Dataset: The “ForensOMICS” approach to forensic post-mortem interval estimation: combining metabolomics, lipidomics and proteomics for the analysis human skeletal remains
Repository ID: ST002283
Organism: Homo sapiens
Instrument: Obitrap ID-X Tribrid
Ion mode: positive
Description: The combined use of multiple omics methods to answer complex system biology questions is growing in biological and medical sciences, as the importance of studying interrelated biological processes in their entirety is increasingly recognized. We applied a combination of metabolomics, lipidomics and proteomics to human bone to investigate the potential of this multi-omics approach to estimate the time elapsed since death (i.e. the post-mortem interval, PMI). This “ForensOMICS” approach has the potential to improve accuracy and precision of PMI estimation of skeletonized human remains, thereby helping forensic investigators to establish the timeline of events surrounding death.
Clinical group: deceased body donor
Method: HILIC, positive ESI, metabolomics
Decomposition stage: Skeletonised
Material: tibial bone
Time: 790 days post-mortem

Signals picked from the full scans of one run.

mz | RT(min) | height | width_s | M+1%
965.715 | 6.08 | 6.8e4 | 2 | -
437.235 | 6.08 | 6.6e4 | 6 | -
735.020 | 6.08 | 6.5e4 | 18 | -
651.788 | 6.08 | 6.0e4 | 8 | -
554.392 | 6.08 | 5.8e4 | 12 | -
169.096 | 6.08 | 5.7e4 | 6 | -
261.130 | 6.08 | 5.6e4 | 9 | -
936.565 | 6.08 | 4.9e4 | 9 | -
828.512 | 6.08 | 4.3e4 | 4 | -
908.061 | 6.08 | 4.2e4 | 11 | -
170.128 | 6.08 | 4.0e4 | 4 | -
327.165 | 6.09 | 4.2e4 | 9 | -
173.460 | 6.11 | 1.9e5 | 3 | -
524.281 | 6.11 | 4.4e4 | 7 | -
127.058 | 6.11 | 4.1e4 | 8 | -
289.236 | 6.11 | 4.0e4 | 9 | -
231.169 | 6.12 | 7.8e4 | 7 | -
844.583 | 6.12 | 5.7e4 | 12 | -
598.418 | 6.12 | 4.1e4 | 20 | -
600.381 | 6.12 | 4.0e4 | 13 | -
278.110 | 6.14 | 2.9e5 | 12 | -
252.094 | 6.14 | 1.5e5 | 6 | -
415.291 | 6.14 | 6.4e4 | 5 | -
213.086 | 6.14 | 5.2e4 | 3 | -
151.086 | 6.15 | 2.4e5 | 6 | -
113.090 | 6.15 | 1.3e5 | 8 | -
230.113 | 6.15 | 5.6e4 | 8 | -
384.187 | 6.16 | 1.6e5 | 5 | -
592.418 | 6.16 | 1.4e5 | 19 | -
833.636 | 6.16 | 9.2e4 | 8 | -
426.234 | 6.16 | 7.0e4 | 6 | -
406.169 | 6.16 | 5.9e4 | 5 | -
301.186 | 6.16 | 5.8e4 | 3 | -
690.994 | 6.16 | 5.7e4 | 26 | -
627.434 | 6.16 | 5.5e4 | 9 | -
481.261 | 6.16 | 5.4e4 | 13 | -
148.107 | 6.16 | 4.6e4 | 9 | -
228.170 | 6.16 | 3.9e4 | 6 | -
239.102 | 6.17 | 2.0e5 | 11 | -
131.094 | 6.17 | 1.7e5 | 8 | -
211.107 | 6.17 | 5.5e4 | 13 | -
129.680 | 6.17 | 4.8e4 | 5 | -
130.516 | 6.17 | 4.2e4 | 5 | -
196.069 | 6.20 | 9.7e4 | 7 | -
149.128 | 6.21 | 1.8e5 | 6 | -
176.102 | 6.24 | 5.2e4 | 5 | -
254.113 | 6.25 | 1.4e5 | 8 | -
271.139 | 6.25 | 1.2e5 | 8 | -
258.144 | 6.26 | 1.5e5 | 6 | -
293.121 | 6.26 | 1.1e5 | 7 | -
187.155 | 6.26 | 1.1e5 | 6 | -
330.165 | 6.26 | 6.4e4 | 8 | -
346.276 | 6.26 | 5.8e4 | 5 | -
155.053 | 6.27 | 1.4e5 | 5 | -
666.128 | 6.27 | 5.2e4 | 6 | -
760.460 | 6.27 | 4.1e4 | 10 | -
489.313 | 6.28 | 1.1e5 | 10 | -
842.022 | 6.28 | 1.1e5 | 3 | -
508.992 | 6.28 | 1.1e5 | 3 | -
423.274 | 6.28 | 8.7e4 | 7 | 53
555.853 | 6.28 | 8.5e4 | 6 | -
272.207 | 6.28 | 6.7e4 | 4 | -
666.921 | 6.28 | 4.4e4 | 5 | -
612.055 | 6.28 | 4.2e4 | 9 | -
578.368 | 6.28 | 4.0e4 | 20 | -
115.086 | 6.28 | 3.9e4 | 7 | -
393.209 | 6.29 | 8.9e4 | 3 | -
622.394 | 6.29 | 8.6e4 | 9 | -
902.624 | 6.29 | 6.4e4 | 2 | -
717.521 | 6.29 | 4.8e4 | 5 | -
243.144 | 6.32 | 1.8e5 | 5 | -
173.460 | 6.33 | 1.3e5 | 2 | -
401.261 | 6.33 | 7.7e4 | 53 | -
242.113 | 6.33 | 5.4e4 | 8 | -
165.102 | 6.33 | 5.4e4 | 6 | -
173.461 | 6.37 | 2.1e5 | 2 | -
549.265 | 6.37 | 1.9e5 | 5 | 21
434.200 | 6.37 | 4.4e4 | 5 | -
127.058 | 6.37 | 4.0e4 | 26 | -
227.175 | 6.37 | 4.0e4 | 25 | -
160.107 | 6.38 | 8.5e4 | 7 | -
412.218 | 6.38 | 8.4e4 | 7 | -
129.102 | 6.38 | 5.8e4 | 6 | -
155.081 | 6.38 | 5.3e4 | 9 | -
569.304 | 6.38 | 4.0e4 | 7 | -
568.028 | 6.39 | 5.9e4 | 9 | -
663.451 | 6.39 | 4.0e4 | 13 | -
414.320 | 6.39 | 4.0e4 | 9 | -
824.534 | 6.42 | 5.0e4 | 5 | -
597.045 | 6.44 | 6.9e4 | 25 | -
712.328 | 6.44 | 6.0e4 | 5 | -
481.261 | 6.44 | 5.5e4 | 7 | -
722.507 | 6.44 | 5.4e4 | 6 | -
466.409 | 6.44 | 4.8e4 | 8 | -
508.324 | 6.45 | 2.3e5 | 37 | -
493.983 | 6.45 | 1.5e5 | 25 | -
199.118 | 6.45 | 7.7e4 | 6 | -
392.748 | 6.45 | 4.4e4 | 11 | -
713.007 | 6.45 | 4.0e4 | 6 | -
670.087 | 6.47 | 7.0e4 | 10 | -
479.642 | 6.47 | 6.9e4 | 6 | -
817.641 | 6.47 | 6.5e4 | 14 | -
354.176 | 6.47 | 6.4e4 | 6 | -
886.550 | 6.47 | 5.1e4 | 6 | -
539.716 | 6.47 | 4.1e4 | 6 | -
924.639 | 6.47 | 4.1e4 | 5 | -
552.350 | 6.48 | 2.5e5 | 26 | 75
493.649 | 6.48 | 2.1e5 | 30 | -
709.945 | 6.48 | 2.1e5 | 22 | -
643.906 | 6.48 | 2.1e5 | 15 | 15
523.334 | 6.48 | 2.0e5 | 27 | -
567.360 | 6.48 | 1.9e5 | 23 | -
555.351 | 6.48 | 1.5e5 | 21 | -
173.459 | 6.48 | 1.4e5 | 2 | -
611.386 | 6.48 | 1.4e5 | 22 | 68
626.061 | 6.48 | 1.3e5 | 14 | -
328.160 | 6.48 | 1.2e5 | 6 | -
863.534 | 6.48 | 1.2e5 | 12 | -
582.369 | 6.48 | 8.9e4 | 22 | 56
311.134 | 6.48 | 8.7e4 | 7 | -
666.420 | 6.48 | 8.5e4 | 43 | 40
776.485 | 6.48 | 8.0e4 | 6 | -
842.524 | 6.48 | 7.4e4 | 4 | -
350.143 | 6.48 | 7.0e4 | 5 | -
907.560 | 6.48 | 7.0e4 | 5 | 105
653.412 | 6.48 | 6.5e4 | 52 | -
697.439 | 6.48 | 5.9e4 | 6 | -
467.802 | 6.48 | 5.7e4 | 8 | -
226.165 | 6.48 | 5.4e4 | 15 | -
144.101 | 6.48 | 5.1e4 | 6 | -
178.122 | 6.48 | 5.0e4 | 50 | -
946.151 | 6.48 | 4.4e4 | 7 | -
538.343 | 6.49 | 1.1e5 | 16 | -
464.298 | 6.49 | 8.6e4 | 14 | -
533.840 | 6.49 | 7.7e4 | 17 | 50
187.118 | 6.49 | 7.7e4 | 6 | -
641.071 | 6.49 | 7.4e4 | 5 | -
260.134 | 6.49 | 6.1e4 | 5 | -
254.160 | 6.49 | 5.2e4 | 6 | -
143.081 | 6.51 | 4.9e4 | 7 | -
621.391 | 6.53 | 3.0e5 | 23 | 62
687.430 | 6.53 | 2.9e5 | 24 | 68
753.469 | 6.53 | 2.9e5 | 15 | 79
567.025 | 6.53 | 2.7e5 | 13 | -
537.675 | 6.53 | 2.6e5 | 17 | 79
608.383 | 6.53 | 2.5e5 | 15 | -
836.085 | 6.53 | 2.4e5 | 9 | -
797.495 | 6.53 | 2.2e5 | 17 | 82
652.409 | 6.53 | 2.2e5 | 6 | -
857.596 | 6.53 | 1.9e5 | 3 | -
508.658 | 6.53 | 1.8e5 | 33 | -
841.521 | 6.53 | 1.7e5 | 9 | 79
511.326 | 6.53 | 1.6e5 | 3 | -
478.973 | 6.53 | 1.6e5 | 32 | 80
696.435 | 6.53 | 1.6e5 | 16 | -
533.339 | 6.53 | 1.5e5 | 19 | -
173.461 | 6.53 | 1.5e5 | 7 | -
523.668 | 6.53 | 1.4e5 | 10 | -
445.287 | 6.53 | 1.3e5 | 8 | -
567.694 | 6.53 | 1.2e5 | 21 | -
515.210 | 6.53 | 1.2e5 | 6 | 34
655.077 | 6.53 | 1.1e5 | 3 | 67
740.461 | 6.53 | 1.1e5 | 13 | 42
844.082 | 6.53 | 1.0e5 | 2 | -
349.182 | 6.53 | 9.0e4 | 2 | -
134.071 | 6.53 | 9.0e4 | 6 | -
305.156 | 6.53 | 8.1e4 | 3 | -
637.112 | 6.53 | 8.1e4 | 2 | -
865.593 | 6.53 | 8.0e4 | 3 | -
524.707 | 6.53 | 6.8e4 | 9 | -
930.075 | 6.53 | 6.8e4 | 3 | -
422.383 | 6.53 | 6.7e4 | 2 | -
695.508 | 6.53 | 6.4e4 | 9 | -
669.753 | 6.53 | 6.2e4 | 18 | -
540.445 | 6.53 | 5.8e4 | 4 | -
274.273 | 6.53 | 5.7e4 | 14 | -
833.637 | 6.53 | 5.4e4 | 3 | -
464.429 | 6.53 | 5.3e4 | 16 | -
430.264 | 6.53 | 5.3e4 | 3 | -
646.968 | 6.53 | 5.2e4 | 3 | -
729.590 | 6.53 | 4.9e4 | 11 | -
298.139 | 6.53 | 4.8e4 | 14 | -
342.176 | 6.53 | 4.7e4 | 8 | -
776.986 | 6.53 | 4.5e4 | 9 | -
668.981 | 6.53 | 4.5e4 | 8 | -
152.092 | 6.53 | 4.4e4 | 6 | -
538.286 | 6.53 | 4.1e4 | 3 | -
261.130 | 6.53 | 4.1e4 | 10 | -
597.379 | 6.53 | 4.0e4 | 25 | -
731.456 | 6.54 | 2.9e5 | 15 | 88
522.999 | 6.54 | 2.4e5 | 40 | 19
596.376 | 6.54 | 2.3e5 | 15 | 89
599.378 | 6.54 | 2.1e5 | 17 | 59
581.700 | 6.54 | 2.1e5 | 36 | -
577.365 | 6.54 | 1.8e5 | 41 | 58
820.010 | 6.54 | 1.4e5 | 21 | 55
625.727 | 6.54 | 1.4e5 | 21 | -
640.402 | 6.54 | 1.2e5 | 3 | 30
864.035 | 6.54 | 1.0e5 | 9 | 73
885.547 | 6.54 | 9.1e4 | 10 | 96
